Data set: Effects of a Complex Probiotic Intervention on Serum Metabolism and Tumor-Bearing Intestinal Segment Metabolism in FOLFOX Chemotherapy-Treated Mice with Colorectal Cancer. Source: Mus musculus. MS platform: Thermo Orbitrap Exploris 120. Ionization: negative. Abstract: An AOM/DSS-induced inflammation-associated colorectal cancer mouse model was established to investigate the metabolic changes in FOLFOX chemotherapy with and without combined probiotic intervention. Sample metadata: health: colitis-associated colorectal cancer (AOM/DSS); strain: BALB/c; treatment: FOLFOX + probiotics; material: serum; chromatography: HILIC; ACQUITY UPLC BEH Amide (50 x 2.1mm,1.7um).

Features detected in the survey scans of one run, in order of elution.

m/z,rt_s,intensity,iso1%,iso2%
546.171,175,4.2e5,-,-
492.118,175,3.9e5,17,-
85.029,175,3.2e5,-,-
87.008,175,3.0e5,-,-
82.029,175,3.0e5,-,-
558.983,175,2.8e5,-,-
417.999,175,2.5e5,-,-
95.013,175,2.2e5,-,-
191.019,175,2.1e5,-,-
105.019,175,2.0e5,-,-
427.125,175,1.9e5,22,-
125.024,175,1.8e5,-,-
433.973,175,1.8e5,-,-
396.004,175,1.8e5,-,-
331.082,175,1.8e5,-,-
491.122,175,1.3e5,-,-
281.066,175,1.3e5,-,-
683.998,175,1.2e5,-,-
428.991,175,1.2e5,-,-
364.091,175,1.2e5,-,-
83.013,175,1.1e5,-,-
172.061,175,1.0e5,-,-
668.028,175,9.7e4,-,-
705.977,175,9.0e4,-,-
205.052,175,9.0e4,-,-
116.928,175,9.0e4,-,-
155.046,175,8.6e4,-,-
82.954,175,8.5e4,-,-
97.029,175,8.0e4,-,-
115.040,175,7.8e4,-,-
288.973,175,7.5e4,-,-
185.056,175,7.2e4,-,-
163.024,175,5.5e4,-,-
99.045,175,4.5e4,-,-
473.237,175,4.5e4,-,-
460.141,175,4.4e4,-,-
88.004,175,4.3e4,-,-
110.024,175,4.2e4,-,-
188.056,175,4.2e4,-,-
393.100,175,4.1e4,-,-
87.045,175,4.0e4,-,-
212.034,175,4.0e4,-,-
547.167,175,1.6e6,22,7
146.965,175,9.7e5,-,-
208.984,175,8.6e5,-,-
128.035,175,8.3e5,-,-
139.026,175,4.3e5,-,-
326.108,175,3.6e5,-,-
206.010,175,3.2e5,-,-
221.066,175,2.6e5,13,-
119.976,175,2.0e5,-,-
116.035,175,1.8e5,-,-
334.094,175,1.5e5,-,-
103.003,175,1.5e5,-,-
291.026,175,1.3e5,-,-
363.998,175,1.3e5,-,-
329.027,175,1.2e5,-,-
221.983,175,1.2e5,-,-
283.067,175,1.2e5,-,-
580.969,175,1.1e5,-,-
359.118,175,9.0e4,-,-
199.010,175,8.8e4,-,-
167.020,175,8.5e4,-,-
361.006,175,8.0e4,-,-
457.136,175,7.1e4,-,-
94.980,175,7.1e4,-,-
202.071,175,6.9e4,-,-
512.141,175,6.7e4,-,-
642.090,175,6.4e4,-,-
311.060,175,6.3e4,-,-
136.862,175,4.8e4,-,-
437.289,175,4.7e4,-,-
345.001,175,4.2e4,-,-
270.251,175,3.8e4,-,-
335.078,175,3.8e4,-,-
296.230,175,3.5e4,-,-
446.001,175,3.4e4,-,-
112.015,175,3.3e4,-,-
102.056,176,2.1e5,-,-
155.001,176,1.7e5,-,-
302.072,176,1.5e5,-,-
452.081,176,1.2e5,-,-
293.067,176,1.2e5,-,-
224.958,176,1.1e5,-,-
398.122,176,8.0e4,-,-
299.005,176,7.8e4,-,-
365.088,176,6.3e4,-,-
219.006,176,4.0e4,-,-
223.019,176,3.9e4,-,-
325.076,176,3.8e4,-,-
320.028,176,3.7e4,-,-
469.159,176,2.7e4,-,-
293.211,176,2.6e4,-,-
267.009,177,1.5e5,-,-
209.948,177,1.2e5,-,-
261.028,177,7.2e4,-,-
219.047,177,5.4e4,-,-
281.255,177,5.2e4,-,-
226.012,177,4.7e4,-,-
257.938,177,3.3e4,-,-
